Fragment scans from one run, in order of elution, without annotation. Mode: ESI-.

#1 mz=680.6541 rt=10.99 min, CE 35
198.080 999
174.956 962
381.996 945
243.012 824
127.922 769
118.075 762

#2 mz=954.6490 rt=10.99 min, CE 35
909.646 999
777.545 369
819.580 202
891.627 54
322.779 52
743.673 48
791.462 48
438.970 43
149.179 43
310.109 41

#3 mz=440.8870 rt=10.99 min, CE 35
174.955 999
304.913 951
146.960 338
344.776 42
111.071 42
246.745 40
309.697 36

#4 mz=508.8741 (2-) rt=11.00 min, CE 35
304.912 999
174.955 501
173.402 278
173.412 157
372.900 136
146.960 44
268.124 31
837.660 30
500.622 29
464.850 29

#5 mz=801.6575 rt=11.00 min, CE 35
755.708 999
447.079 498
678.444 431
337.943 398
264.824 379
161.068 363
94.048 201

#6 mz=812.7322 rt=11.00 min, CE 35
766.726 999
484.435 431
466.423 115
304.939 76
648.195 74
293.999 73
197.794 69
199.186 63
213.918 59
160.994 54

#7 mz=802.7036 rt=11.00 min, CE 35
766.726 999
802.704 717
484.436 620
627.517 398
429.651 200
370.773 199
161.859 174
88.052 86

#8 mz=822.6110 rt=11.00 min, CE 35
764.204 999
700.249 967
599.856 912
414.001 851
292.308 848
202.205 786
305.804 766
211.139 704
202.218 679
110.849 632

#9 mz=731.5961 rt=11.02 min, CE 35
461.308 999
731.601 622
685.437 162
595.388 138
553.340 115
463.289 85
462.288 52
505.117 37
325.054 36
584.629 35

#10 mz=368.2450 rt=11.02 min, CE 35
324.092 999
224.076 581
296.097 503
65.881 275
281.171 264
146.974 245

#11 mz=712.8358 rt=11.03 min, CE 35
304.914 999
174.956 867
372.901 332
184.170 211
563.853 191
387.325 186
440.890 186
487.029 170
396.041 169
89.938 158

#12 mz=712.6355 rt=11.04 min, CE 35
304.914 999
174.957 680
355.402 258
295.276 258
286.034 252
662.242 234
163.820 208

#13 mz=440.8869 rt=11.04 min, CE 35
174.955 999
304.913 859
146.960 330
438.465 49
409.239 45
196.145 44
147.883 40
251.742 39
74.923 38

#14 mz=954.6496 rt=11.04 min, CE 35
909.647 999
777.543 386
819.582 146
891.632 64
823.496 42
802.431 40
213.843 39
221.922 34
174.083 32
158.972 28

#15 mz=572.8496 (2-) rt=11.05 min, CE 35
173.410 999
164.926 704
174.955 638
368.888 539
232.913 511
300.901 447
242.942 410
173.400 329
526.339 195
1137.979 174

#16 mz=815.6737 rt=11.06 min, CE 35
241.216 999
321.836 948
540.606 857
518.257 840
717.647 834
543.632 823
124.110 764
341.669 748
540.558 744
423.127 738

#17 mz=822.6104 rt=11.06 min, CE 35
287.068 999
538.711 974
332.101 951
411.982 810
406.134 799
304.205 741
207.830 715
306.956 713
160.808 668
253.313 646

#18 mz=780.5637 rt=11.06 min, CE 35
304.912 999
450.244 939
474.432 796
174.955 789
537.172 784
221.246 757
231.013 632
139.881 509
100.107 450
120.115 434

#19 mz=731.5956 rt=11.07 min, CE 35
461.307 999
685.438 997
553.341 831
463.290 600
731.599 520
595.390 422
462.287 328
325.894 182
276.964 175
262.191 173

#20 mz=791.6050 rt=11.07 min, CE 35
745.600 999
655.550 966
627.519 336
575.587 120
760.228 109
478.685 102
539.209 102
399.195 97
375.124 94
377.775 90

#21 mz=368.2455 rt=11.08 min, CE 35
324.092 999
224.076 729
296.096 706
355.372 400
302.769 369
251.268 365
307.175 361
256.730 353
156.964 345
243.997 329

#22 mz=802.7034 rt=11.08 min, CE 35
766.726 999
802.704 425
484.435 417
498.450 286
316.947 169
540.951 157
668.041 154
273.770 151
725.580 150
682.439 146

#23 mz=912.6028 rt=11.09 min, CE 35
866.598 999
776.548 322
759.521 71
848.579 70
342.839 65
530.176 62
561.019 56
209.968 56
395.171 55
692.315 54

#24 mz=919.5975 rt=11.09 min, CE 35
741.604 999
873.700 415
609.506 55
100.933 32
158.974 29
741.682 23

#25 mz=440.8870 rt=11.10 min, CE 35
304.913 999
174.955 977
146.961 270
240.971 46
262.176 46
429.124 46
378.384 45
285.046 44
295.686 43
74.033 42

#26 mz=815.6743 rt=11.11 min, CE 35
241.216 999
182.173 643
678.029 628
272.260 579
511.016 570
547.769 568
481.701 564
322.820 558
282.693 550
218.020 549

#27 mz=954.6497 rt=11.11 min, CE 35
909.646 999
777.543 348
819.581 196
891.629 77
776.554 49
513.052 44
688.915 44
878.944 43
282.691 39
439.277 37

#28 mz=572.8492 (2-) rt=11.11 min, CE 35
164.926 999
174.955 911
173.402 792
147.314 756
368.888 692
232.914 683
300.900 682
173.411 649
147.305 413
147.323 331

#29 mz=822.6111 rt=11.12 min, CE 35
777.535 999
805.773 104
310.887 101
313.673 100
176.805 98
143.135 96
251.961 92
119.129 79
128.841 70
89.089 56

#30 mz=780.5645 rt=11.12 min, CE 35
304.912 999
160.109 955
364.963 942
213.152 840
110.151 566
94.024 465

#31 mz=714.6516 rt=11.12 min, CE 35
661.713 999
339.879 843
278.907 814
195.079 807
117.993 781
519.151 769
632.433 747

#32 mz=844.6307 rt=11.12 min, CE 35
798.743 999
627.521 474
421.077 386
366.369 381
708.030 367
648.091 366
241.286 353
179.107 305
134.080 265

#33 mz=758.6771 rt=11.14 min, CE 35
758.677 999
389.713 502
669.141 446
501.722 437
287.296 436
700.299 418
174.955 381
142.892 351
201.160 323
121.990 262

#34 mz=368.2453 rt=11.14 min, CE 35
324.092 999
224.076 771
268.066 670
140.058 515
308.322 509
179.196 453
82.105 446
261.764 421
97.096 417
185.218 394

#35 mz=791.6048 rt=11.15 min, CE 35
655.550 999
745.599 843
627.518 364
699.557 116
652.717 86
262.303 84
503.187 81
292.184 73
212.236 65
153.885 57

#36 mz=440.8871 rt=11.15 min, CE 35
174.955 999
304.913 704
146.960 347
311.267 49
405.444 43
132.128 38
166.907 37

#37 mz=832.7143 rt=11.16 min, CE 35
796.736 999
112.985 614
514.444 385
740.347 198
786.443 179
266.740 155
407.388 150
335.801 148
155.832 146
174.989 133

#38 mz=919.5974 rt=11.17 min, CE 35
741.604 999
873.701 389
609.509 34
627.518 24
741.683 23

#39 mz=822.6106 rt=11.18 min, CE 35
486.474 999
257.877 908
308.293 822
801.177 754
231.852 748
197.182 655
185.854 621
89.971 402

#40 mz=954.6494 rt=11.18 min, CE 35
909.646 999
777.543 363
819.581 236
761.499 42
687.484 41
776.544 41
600.060 39
623.094 37
174.828 36
428.815 34

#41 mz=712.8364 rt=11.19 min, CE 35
304.915 999
174.956 549
440.889 324
616.559 153
275.257 134
356.376 132
343.066 126
463.836 123
243.854 122
138.163 112

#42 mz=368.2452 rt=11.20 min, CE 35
296.097 999
324.092 691
224.076 473
273.951 293
100.923 264
81.999 250
199.045 249

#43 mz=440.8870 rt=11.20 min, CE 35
174.955 999
304.913 898
146.960 390
209.907 51
152.179 49
87.896 44
202.049 44
248.923 43
287.742 43
161.142 43

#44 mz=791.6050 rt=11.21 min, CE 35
655.551 999
745.600 723
627.519 333
365.231 90
729.562 86
715.281 81
412.964 78
198.033 66
117.044 63

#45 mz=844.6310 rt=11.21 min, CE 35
635.199 999
463.540 988
370.928 945
266.923 920
231.754 838
206.794 804
173.081 765
89.866 460

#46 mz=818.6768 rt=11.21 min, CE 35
818.677 999
780.747 79
815.110 62
788.379 59
269.172 59
457.973 56
160.948 54
368.917 54
326.741 50
199.162 44

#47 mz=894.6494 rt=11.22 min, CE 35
173.405 999
147.312 484
147.303 218
147.331 217
147.321 209
350.610 170
258.344 160
147.293 155
296.930 153
147.339 150

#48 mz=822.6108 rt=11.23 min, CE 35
609.455 999
330.040 800
575.997 734
451.473 733
376.808 727
304.862 688
470.300 677
364.017 648
240.053 636
309.030 622

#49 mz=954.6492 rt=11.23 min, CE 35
910.645 999
778.546 302
820.584 186
512.385 77
185.094 72
408.413 71
360.331 71
314.100 65
132.940 55
128.051 53

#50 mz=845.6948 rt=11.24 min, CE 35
468.019 999
151.937 760
122.072 696
114.841 694
114.923 663
114.988 645
95.110 484
91.976 455

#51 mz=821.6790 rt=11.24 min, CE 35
821.678 999
258.006 119
460.937 119
231.102 117
676.579 115
340.830 105
321.910 104
145.961 102
131.126 92
115.113 75

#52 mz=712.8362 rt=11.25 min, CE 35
304.915 999
174.956 799
372.901 288
636.103 168
330.767 162
684.498 140
102.058 131
181.085 131
536.364 127
645.740 123

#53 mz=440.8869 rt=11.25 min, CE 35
174.955 999
304.912 989
146.960 348
413.046 55
97.958 51
270.745 47
105.936 46
70.943 42
127.009 39
74.108 38

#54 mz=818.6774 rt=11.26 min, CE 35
818.676 999
365.368 23
90.966 22
411.295 21
743.557 21
212.235 20
94.916 15
119.984 13
88.997 10
88.105 10

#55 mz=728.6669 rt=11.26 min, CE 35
728.672 999
152.992 949
477.511 921
119.008 882
535.884 840
90.106 725

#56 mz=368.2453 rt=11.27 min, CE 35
324.092 999
224.077 639
199.044 484
125.947 308
72.080 307
118.874 276
65.915 251

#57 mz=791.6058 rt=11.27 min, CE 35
655.550 999
745.600 530
627.517 278
699.556 149
745.396 104
547.032 95
550.213 89
236.875 83
253.777 75
282.842 74

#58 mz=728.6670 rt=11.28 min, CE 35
684.436 999
552.339 932
462.288 860
594.386 538
120.910 108
204.859 106
246.909 103
188.890 100
451.843 96
353.083 96

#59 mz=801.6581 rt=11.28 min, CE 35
227.200 999
664.361 332
692.681 330
316.837 311
377.117 292
278.817 287
192.912 278
153.924 221
123.829 187
101.853 179

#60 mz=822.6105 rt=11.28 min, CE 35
817.082 999
308.934 981
201.248 928
164.848 867
236.812 857
121.939 804
107.101 511
96.855 478
98.017 461

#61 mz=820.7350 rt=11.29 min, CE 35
339.651 999
255.231 990
569.032 982
504.012 963
240.910 907
123.876 666
128.141 662
105.027 625
101.963 570
107.900 557

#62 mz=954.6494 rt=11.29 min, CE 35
909.646 999
777.542 326
819.581 155
891.627 89
802.574 75
687.487 70
774.544 46
909.543 45
777.609 42
289.730 41

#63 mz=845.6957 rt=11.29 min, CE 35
170.928 999
286.111 915
185.031 912
207.761 911
179.954 859
114.025 688
94.862 559
89.112 544
93.977 463

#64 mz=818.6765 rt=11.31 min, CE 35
818.678 999
780.741 216
498.450 111
782.750 108
283.134 78
406.946 73
223.082 71
255.221 70
230.111 61
113.964 49

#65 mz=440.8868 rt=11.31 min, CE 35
174.955 999
304.913 848
146.960 363
318.747 52
313.757 50
264.038 45
101.858 43

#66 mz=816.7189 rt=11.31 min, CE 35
780.743 999
498.450 449
816.720 376
540.613 95
677.383 84
410.104 82
238.939 79
254.872 77
258.976 75
261.137 75

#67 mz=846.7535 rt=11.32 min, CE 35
350.316 999
315.354 911
447.940 863
129.124 841
123.944 712
142.071 675
109.150 536

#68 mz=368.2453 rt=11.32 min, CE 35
324.092 999
296.096 683
224.076 550
151.192 403
253.781 375
111.016 361
223.198 321
141.873 315
141.998 297

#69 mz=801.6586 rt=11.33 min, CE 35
227.200 999
370.247 206
201.784 167
154.838 149
189.187 146
166.033 136
147.050 127
92.036 109
108.864 107
114.913 95

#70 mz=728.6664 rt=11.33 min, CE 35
448.952 999
257.065 876
368.427 793
220.037 766
565.333 749
725.819 684
117.857 637

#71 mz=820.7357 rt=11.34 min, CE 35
698.297 999
625.926 750
281.243 735
611.051 724
336.868 674
345.227 669
257.100 633
117.979 471
88.919 358

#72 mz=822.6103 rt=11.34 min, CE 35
173.406 999
355.534 77
801.178 70
321.828 65
252.234 60
124.591 45
120.797 43
135.298 41
90.237 36
95.852 32

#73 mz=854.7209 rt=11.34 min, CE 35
808.716 999
322.273 145
280.263 132
384.319 125
532.988 107
530.380 97
232.234 91
326.707 90
264.169 88
142.151 85

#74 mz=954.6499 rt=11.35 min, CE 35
909.646 999
777.543 432
819.581 218
891.628 104
741.694 46
776.545 43
749.019 42
423.949 41
539.487 38
481.362 37

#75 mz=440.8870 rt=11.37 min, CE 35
174.955 999
304.913 897
146.960 458
190.028 54
150.982 52
346.395 52
141.844 47
134.073 44

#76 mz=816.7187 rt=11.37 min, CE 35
780.741 999
498.449 471
816.717 329
803.244 278
628.393 273
538.792 259
413.858 242
670.703 229
568.901 228
352.902 224

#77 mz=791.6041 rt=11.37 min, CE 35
655.550 999
745.600 578
627.519 274
745.403 75
574.576 74
655.609 72
440.282 65
443.052 62
151.085 54
151.872 46

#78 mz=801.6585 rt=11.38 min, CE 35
227.200 999
587.233 358
351.900 333
233.965 320
326.288 320
208.112 318
169.900 285
112.077 246
97.134 217
87.001 208

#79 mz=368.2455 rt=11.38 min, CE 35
324.092 999
224.076 744
296.098 369
312.664 240
179.185 225
81.904 211

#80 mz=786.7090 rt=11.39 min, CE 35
786.707 999
750.732 480
321.307 135
533.536 131
459.186 120
279.059 115
453.701 114
445.753 108
110.974 103
149.039 92

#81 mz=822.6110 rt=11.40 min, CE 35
173.407 999
363.563 78
288.163 75
602.427 73
282.558 72
386.820 69
208.294 61
116.519 56
133.351 54
128.677 48

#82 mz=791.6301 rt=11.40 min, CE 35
655.550 999
745.600 498
627.518 310
510.896 82
544.965 78
448.358 77
571.825 68
572.126 68
334.895 68
137.051 58

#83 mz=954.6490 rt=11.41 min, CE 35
909.647 999
777.543 348
819.582 205
687.485 54
891.617 53
776.551 53
511.030 41
250.271 41
574.227 40
192.177 38

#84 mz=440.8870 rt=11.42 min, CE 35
174.955 999
304.913 881
146.961 292
92.906 49
164.107 44
398.964 43
313.042 42
152.191 42
143.120 39

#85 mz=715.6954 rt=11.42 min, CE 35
715.701 999
227.202 356
199.171 283
255.233 240
304.365 112
164.191 111
366.413 111
186.936 108
603.929 105
177.858 97

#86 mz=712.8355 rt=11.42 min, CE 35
304.915 999
174.956 486
372.900 196
440.889 190
698.979 145
300.947 141
288.034 138
280.162 116

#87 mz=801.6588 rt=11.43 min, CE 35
700.368 999
468.107 993
221.859 926
320.728 913
311.891 899
233.176 893
101.891 581
108.853 561
88.114 424

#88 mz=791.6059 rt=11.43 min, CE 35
655.550 999
745.599 653
627.519 282
699.555 101
500.952 87
644.101 85
261.919 70
149.016 67
166.930 62
136.115 52

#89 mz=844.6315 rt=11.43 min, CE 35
627.517 999
449.390 577
612.572 549
352.106 521
562.895 515
270.752 512
238.171 498
484.690 490
215.927 477
262.820 455

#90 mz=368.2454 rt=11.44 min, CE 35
324.092 999
224.076 817
296.097 407
233.734 345
313.883 322
99.887 318

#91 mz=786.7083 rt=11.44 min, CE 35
786.708 999
174.955 608
750.730 416
435.934 358
490.218 342
251.997 273
319.882 271
208.059 253
131.039 228
149.086 219

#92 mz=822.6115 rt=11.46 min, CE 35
484.989 999
369.745 968
413.265 953
253.029 941
259.878 909
314.861 906
166.940 893
229.188 888
373.413 866
151.991 861

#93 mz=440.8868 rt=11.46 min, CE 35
174.955 999
304.913 805
146.960 375
259.821 48
77.941 48
389.211 43

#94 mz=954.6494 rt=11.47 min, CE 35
909.647 999
777.541 320
819.581 189
776.552 66
802.570 58
891.634 51
931.151 41
690.510 39
441.107 39
526.319 35

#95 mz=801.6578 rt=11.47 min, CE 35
303.982 999
534.133 981
450.767 954
438.673 935
214.004 884
520.569 807
211.249 802
520.653 799
549.902 791
185.012 774

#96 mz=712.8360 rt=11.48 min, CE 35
304.914 999
174.956 788
440.889 321
372.901 273
568.160 174
689.908 173
253.770 152
124.890 148
320.398 147
97.095 147

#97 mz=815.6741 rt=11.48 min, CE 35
241.216 999
446.788 153
611.961 148
195.133 144
170.839 123
154.184 110
104.954 90
104.012 77
88.972 61

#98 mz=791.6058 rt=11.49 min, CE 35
655.550 999
745.600 741
627.519 273
699.558 166
160.817 82
358.130 78
510.571 76
313.230 70
197.858 70
204.073 69

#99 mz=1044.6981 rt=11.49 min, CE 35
908.643 999
866.597 988
776.545 207
921.705 159
531.614 147
689.918 145
434.273 142
398.310 135
253.807 132
251.198 129

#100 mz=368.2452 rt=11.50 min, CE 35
324.092 999
224.076 547
296.097 523
122.898 445
172.201 424
123.972 423
270.053 411
125.953 409
108.857 407
68.884 391

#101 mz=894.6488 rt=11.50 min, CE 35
520.730 999
522.616 915
312.673 887
283.336 806
189.823 804
141.865 800
239.201 785
244.235 767
171.916 748
156.942 708

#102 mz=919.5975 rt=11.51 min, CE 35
741.605 999
873.701 322
609.508 50
627.520 21

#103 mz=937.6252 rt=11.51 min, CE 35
892.623 999
353.992 81
760.907 80
890.492 73
508.308 73
434.510 73
162.127 68
173.942 59
193.814 58
112.841 53

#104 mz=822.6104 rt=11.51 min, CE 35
188.796 999
353.367 983
236.767 956
168.848 782
133.931 698
113.148 644
100.091 542

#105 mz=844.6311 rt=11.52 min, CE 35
627.517 999
835.257 859
417.414 824
265.284 797
218.776 708
124.050 552
110.031 460
109.105 436
98.985 421

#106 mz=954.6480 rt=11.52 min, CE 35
909.646 999
777.543 305
819.581 226
776.549 58
545.536 46
787.614 44
783.607 42
479.732 41
447.025 38

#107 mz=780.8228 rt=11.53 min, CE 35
174.955 999
304.912 872
568.647 541
372.899 519
249.208 478
361.250 457
139.955 435
185.230 383
102.897 280
92.004 218

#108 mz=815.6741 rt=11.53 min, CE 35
241.216 999
319.980 290
216.055 257
442.832 252
186.928 245
131.144 230
134.166 205
125.050 198
98.001 150
98.046 148

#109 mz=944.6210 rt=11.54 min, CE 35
666.262 999
289.183 987
370.253 850
190.994 719
138.845 691
153.164 626
107.930 588
109.946 517
116.078 514
99.882 408

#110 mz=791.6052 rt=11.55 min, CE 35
655.550 999
745.599 709
627.518 352
624.810 103
222.876 96
506.430 96
290.864 89
433.463 88
240.962 86
428.400 83

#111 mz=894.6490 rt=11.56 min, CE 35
548.508 999
780.424 934
632.503 886
456.826 849
192.107 797
231.133 779
129.998 700
149.164 606
128.835 523
123.147 509

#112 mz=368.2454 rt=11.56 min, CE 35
324.092 999
296.096 823
224.077 594
224.155 351
88.009 332
281.998 321
354.678 313
103.849 308
114.046 303
231.006 293

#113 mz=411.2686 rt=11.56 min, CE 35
173.404 999
78.918 205
141.751 94
175.626 92
151.473 91
222.591 90
158.597 88
171.622 88
149.708 87
75.088 87

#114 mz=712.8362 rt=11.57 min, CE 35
304.914 999
174.956 528
440.889 266
219.891 160
333.078 153
138.891 152
372.903 147
190.039 145
101.128 136
308.053 123

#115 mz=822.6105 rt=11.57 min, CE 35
776.748 999
479.530 744
166.894 717
227.066 607
195.793 530
156.815 528

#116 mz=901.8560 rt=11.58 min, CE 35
901.855 999
533.494 300
339.325 282
367.356 248
561.524 175
139.006 150
275.196 123
633.158 122
401.488 121
216.745 111

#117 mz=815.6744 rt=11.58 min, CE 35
308.993 999
241.216 945
174.884 707
231.209 679
193.789 626
132.916 526
124.877 520
121.929 501
95.915 455

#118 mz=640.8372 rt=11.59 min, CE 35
174.955 999
164.926 850
368.888 593
232.913 522
242.942 478
310.929 324
102.045 301
610.901 284
125.046 265
227.776 265

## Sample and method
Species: Homo sapiens
Acquired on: Obitrap ID-X Tribrid
Material: tibial bone
Method: HILIC, negative ESI, metabolomics
Clinical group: deceased body donor
Decomposition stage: Skeletonised
Time: 834 days post-mortem
Study: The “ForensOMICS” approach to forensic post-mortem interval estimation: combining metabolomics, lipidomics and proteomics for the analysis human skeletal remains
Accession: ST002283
